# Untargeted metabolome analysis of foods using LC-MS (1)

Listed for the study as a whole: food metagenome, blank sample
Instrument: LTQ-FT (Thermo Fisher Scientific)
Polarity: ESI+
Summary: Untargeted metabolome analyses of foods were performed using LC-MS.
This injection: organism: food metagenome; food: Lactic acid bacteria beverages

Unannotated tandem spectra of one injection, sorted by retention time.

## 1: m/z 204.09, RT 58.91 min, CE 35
113.977 52
125.929 40
126.932 6
138.068 16
143.929 87
144.872 8
149.953 5
155.984 31
168.052 100
186.021 50

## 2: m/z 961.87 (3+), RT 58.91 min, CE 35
1912.669 15
1922.743 19
1934.128 14
1935.753 14
1947.772 16
1964.047 20
1982.083 28
1983.263 22
1994.594 100
1999.193 80

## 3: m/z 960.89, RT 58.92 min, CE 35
500.850 44
759.938 34
797.173 44
868.716 14
884.105 54
887.571 32
915.328 100
921.740 33
926.851 64
932.754 27

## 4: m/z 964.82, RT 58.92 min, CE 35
341.385 22
597.654 29
738.183 100
753.860 9
802.876 39
836.734 33
889.124 17
920.638 63
938.046 57
950.852 35

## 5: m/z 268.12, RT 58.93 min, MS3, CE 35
184.104 2
212.026 100
252.207 5

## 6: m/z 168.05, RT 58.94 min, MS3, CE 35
107.925 5
109.966 40
126.069 52
126.959 12
137.985 48
149.962 100

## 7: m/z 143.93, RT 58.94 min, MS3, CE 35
80.008 2
83.862 2
107.793 2
126.040 100

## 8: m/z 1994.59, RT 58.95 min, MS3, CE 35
1942.040 50
1952.435 26
1968.763 16
1975.274 17
1980.651 16
1983.203 20
1986.499 22
1987.276 100
1988.857 13
1992.022 28

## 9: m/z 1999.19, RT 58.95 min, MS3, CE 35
1851.198 65
1923.615 61
1928.581 41
1974.231 45
1975.079 85
1977.754 42
1984.387 36
1989.622 35
1990.370 42
1997.067 100

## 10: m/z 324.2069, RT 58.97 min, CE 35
183.992 1
212.136 3
268.112 100

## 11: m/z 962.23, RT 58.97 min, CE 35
616.100 25
628.277 22
711.012 30
742.440 22
865.911 18
866.870 15
884.726 16
885.368 25
894.566 69
922.513 100

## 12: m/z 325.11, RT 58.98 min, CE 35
211.840 5
235.012 10
247.113 5
259.145 2
268.135 61
269.140 100
271.124 5
281.213 3
288.871 37
307.188 26

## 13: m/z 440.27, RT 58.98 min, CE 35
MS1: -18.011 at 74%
151.084 46
276.851 29
296.334 35
305.361 26
322.247 28
387.320 35
395.128 77
404.420 66
422.342 100
423.267 73

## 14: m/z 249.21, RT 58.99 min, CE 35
100.950 4
173.049 100
174.811 6
179.073 4
181.010 7
188.888 3
202.816 6
212.903 8
231.086 37
240.130 9

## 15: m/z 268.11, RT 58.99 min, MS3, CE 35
212.142 100
252.002 3

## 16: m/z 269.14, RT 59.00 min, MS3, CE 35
114.617 3
185.087 1
212.111 24
213.176 100
253.159 3

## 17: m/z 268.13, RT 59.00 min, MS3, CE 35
184.093 3
212.074 100
252.157 4

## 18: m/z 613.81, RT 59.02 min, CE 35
259.075 12
380.975 100
409.318 18
469.467 20
495.497 28
519.214 16
568.367 22
585.520 17
595.274 8

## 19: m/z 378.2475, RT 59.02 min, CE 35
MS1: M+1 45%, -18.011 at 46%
144.905 62
294.839 40
328.708 40
343.044 76
346.289 36
346.899 46
357.653 53
360.348 100
361.104 91
363.259 37

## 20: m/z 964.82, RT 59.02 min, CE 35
703.430 100
906.490 40

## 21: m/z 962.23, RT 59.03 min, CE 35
441.410 50
742.497 33
809.215 49
866.070 54
866.884 58
887.281 36
894.614 100
899.791 29
900.814 90
922.968 54

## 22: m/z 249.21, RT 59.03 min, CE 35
116.855 5
159.088 4
173.014 100
175.096 7
188.910 4
193.099 6
203.117 4
221.275 11
231.100 40
239.913 5

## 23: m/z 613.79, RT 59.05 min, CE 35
269.828 11
324.154 18
353.010 22
409.057 22
454.798 23
496.528 11
559.010 32
570.340 19
595.573 100
604.600 44

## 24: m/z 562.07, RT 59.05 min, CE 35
225.147 44
282.832 42
371.076 45
436.948 28
440.470 33
445.520 80
472.327 48
526.111 100
530.322 55
543.219 33

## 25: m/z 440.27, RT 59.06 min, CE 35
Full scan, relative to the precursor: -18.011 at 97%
150.988 21
152.154 22
184.916 17
209.184 21
313.152 26
396.690 19
405.243 30
412.452 19
422.104 100
423.053 24

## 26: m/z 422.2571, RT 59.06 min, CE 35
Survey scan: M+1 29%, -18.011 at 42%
146.890 10
225.266 16
261.324 15
285.157 9
299.126 52
319.126 25
354.945 50
370.099 21
389.906 97
403.941 100

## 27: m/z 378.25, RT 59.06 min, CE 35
124.986 26
151.114 23
161.116 24
221.258 21
289.016 24
328.690 40
342.177 44
343.105 32
360.003 86
360.993 100

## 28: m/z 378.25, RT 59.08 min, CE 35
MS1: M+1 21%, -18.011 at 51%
132.983 33
174.983 21
177.161 22
183.064 22
211.120 22
288.331 18
314.780 38
343.258 30
360.382 100
361.256 48

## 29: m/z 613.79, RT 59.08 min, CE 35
296.892 51
312.856 71
476.954 40
480.479 100
519.420 50
567.334 62
577.106 60
596.368 67

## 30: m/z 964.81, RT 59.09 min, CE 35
303.638 14
657.197 25
934.428 10
945.270 100

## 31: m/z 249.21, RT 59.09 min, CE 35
100.938 4
114.978 19
117.030 9
172.905 100
174.869 7
203.129 4
207.843 5
221.022 6
231.015 29
231.807 4

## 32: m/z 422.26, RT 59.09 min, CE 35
172.982 47
226.929 46
279.226 55
334.004 81
337.102 78
358.288 59
369.299 43
387.042 100
391.114 52
404.351 44

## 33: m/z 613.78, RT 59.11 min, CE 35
239.882 20
439.273 100
443.221 77
481.524 10
505.117 8
523.988 37
528.618 61
568.759 35
593.622 60
595.052 36

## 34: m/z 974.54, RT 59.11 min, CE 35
475.303 26
899.102 78
952.061 100

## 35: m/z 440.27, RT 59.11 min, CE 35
234.918 47
269.246 34
291.257 40
306.305 29
336.358 24
353.383 38
398.975 29
405.287 50
422.079 36
423.357 100

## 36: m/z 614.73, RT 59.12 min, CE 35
518.496 24
553.381 100

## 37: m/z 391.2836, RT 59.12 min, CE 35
149.835 30
165.061 32
166.811 100
169.179 39
176.807 55
278.852 25
309.253 34
343.145 99
356.805 47

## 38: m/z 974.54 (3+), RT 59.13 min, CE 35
1921.043 24
1935.365 27
1944.307 37
1949.174 71
1959.236 29
1967.140 63
1973.714 28
1974.895 29
1988.970 27
1993.679 100

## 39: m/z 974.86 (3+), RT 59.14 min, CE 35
1936.093 58
1946.539 37
1955.592 18
1961.471 19
1966.437 52
1973.575 31
1977.804 63
1979.672 100
1984.195 25
1992.359 19

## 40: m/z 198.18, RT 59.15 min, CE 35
68.878 21
82.914 47
85.947 17
95.061 50
97.062 100
107.091 60
113.983 32
123.929 18
170.149 75
183.156 27

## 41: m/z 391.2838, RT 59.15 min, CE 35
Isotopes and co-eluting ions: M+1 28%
148.933 41
150.031 100
157.003 24
167.883 51
217.260 78
280.061 33
332.151 22
346.309 18
357.093 23
374.461 63

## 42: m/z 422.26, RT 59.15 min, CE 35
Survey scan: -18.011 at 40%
311.190 50
351.240 64
355.181 65
359.359 54
362.392 71
369.395 42
373.156 44
387.172 94
391.041 89
394.104 100

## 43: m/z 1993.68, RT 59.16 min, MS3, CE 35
1927.107 56
1943.193 45
1944.336 35
1952.610 78
1956.613 59
1969.179 59
1970.421 71
1977.221 100
1979.621 34
1990.810 76

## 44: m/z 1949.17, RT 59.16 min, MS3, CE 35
1824.354 3
1886.973 4
1896.238 100
1905.583 3
1925.074 3
1927.977 10
1930.487 7
1934.530 3
1941.189 4
1944.183 3

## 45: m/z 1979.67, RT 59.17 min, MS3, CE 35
1819.543 82
1829.134 42
1837.737 44
1867.230 86
1896.040 26
1911.176 71
1914.276 100
1950.011 55
1955.026 46
1957.365 79

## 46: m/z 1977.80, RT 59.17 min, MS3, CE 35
1894.033 31
1895.134 30
1905.794 31
1948.907 80
1958.668 62
1963.853 76
1965.541 69
1966.567 39
1970.148 53
1973.533 100

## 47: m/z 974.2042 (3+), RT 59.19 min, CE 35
1837.465 11
1858.779 11
1914.370 12
1951.465 25
1953.201 20
1973.374 21
1974.051 13
1976.206 11
1980.937 100
1995.554 17

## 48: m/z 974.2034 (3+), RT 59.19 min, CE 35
935.432 26
1959.661 16
1963.618 99
1974.785 100
1975.493 30
1976.529 28
1983.623 22
1985.345 17
1986.116 17
1996.208 33

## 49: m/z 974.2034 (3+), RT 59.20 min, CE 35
1844.274 20
1885.660 26
1899.815 9
1910.216 20
1946.023 10
1957.932 11
1962.551 10
1984.948 11
1986.279 100
1995.756 15

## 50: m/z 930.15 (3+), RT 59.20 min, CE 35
1936.529 9
1953.799 11
1969.764 17
1974.036 25
1988.082 21
1989.148 14
1990.361 8
1992.754 26
1994.498 100
1995.127 7

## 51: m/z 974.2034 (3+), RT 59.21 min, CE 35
1886.253 8
1922.000 13
1953.907 100
1973.021 8
1976.873 39
1988.002 20
1990.579 14
1992.267 13
1995.929 7
1998.261 23

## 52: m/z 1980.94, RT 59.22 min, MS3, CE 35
1907.409 12
1909.207 13
1938.080 12
1945.281 20
1951.716 11
1962.716 16
1968.718 12
1969.674 75
1975.990 18
1979.023 100

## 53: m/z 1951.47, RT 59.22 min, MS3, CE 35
1889.535 21
1903.528 35
1905.359 39
1917.729 64
1924.324 25
1940.933 100
1941.849 18
1946.802 27
1948.136 13
1949.750 16

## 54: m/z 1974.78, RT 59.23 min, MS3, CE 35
1887.129 17
1905.648 100
1930.953 30
1937.845 26
1949.354 13
1954.811 17
1965.094 22
1966.354 62
1970.401 11
1972.079 56

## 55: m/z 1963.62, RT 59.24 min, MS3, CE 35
1861.212 18
1881.630 15
1905.512 17
1913.072 13
1927.399 12
1933.560 19
1937.282 13
1948.039 11
1949.437 40
1953.577 100

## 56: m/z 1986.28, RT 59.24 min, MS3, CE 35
1927.458 40
1931.104 100
1952.021 45
1953.537 46
1956.755 35
1963.558 50
1964.661 72
1973.906 78
1976.815 62
1979.518 68

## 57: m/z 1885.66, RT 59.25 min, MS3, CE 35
1759.540 13
1780.692 9
1825.959 11
1828.702 56
1837.570 21
1839.864 14
1851.663 100
1874.173 52
1875.103 12
1882.960 44

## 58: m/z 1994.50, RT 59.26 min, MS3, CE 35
1875.527 22
1957.450 14
1961.648 15
1965.160 33
1972.064 11
1972.687 22
1978.683 22
1984.784 100
1991.617 24
1992.312 27

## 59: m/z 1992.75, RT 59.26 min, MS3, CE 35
1859.448 26
1916.813 36
1917.870 48
1942.219 29
1951.944 46
1956.433 34
1965.625 100
1971.614 76
1975.458 42
1989.616 30

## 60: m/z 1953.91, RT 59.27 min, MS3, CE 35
1805.643 57
1878.313 31
1899.378 100
1906.282 46
1916.330 15
1926.272 36
1927.307 17
1928.498 14
1937.136 31
1945.503 86
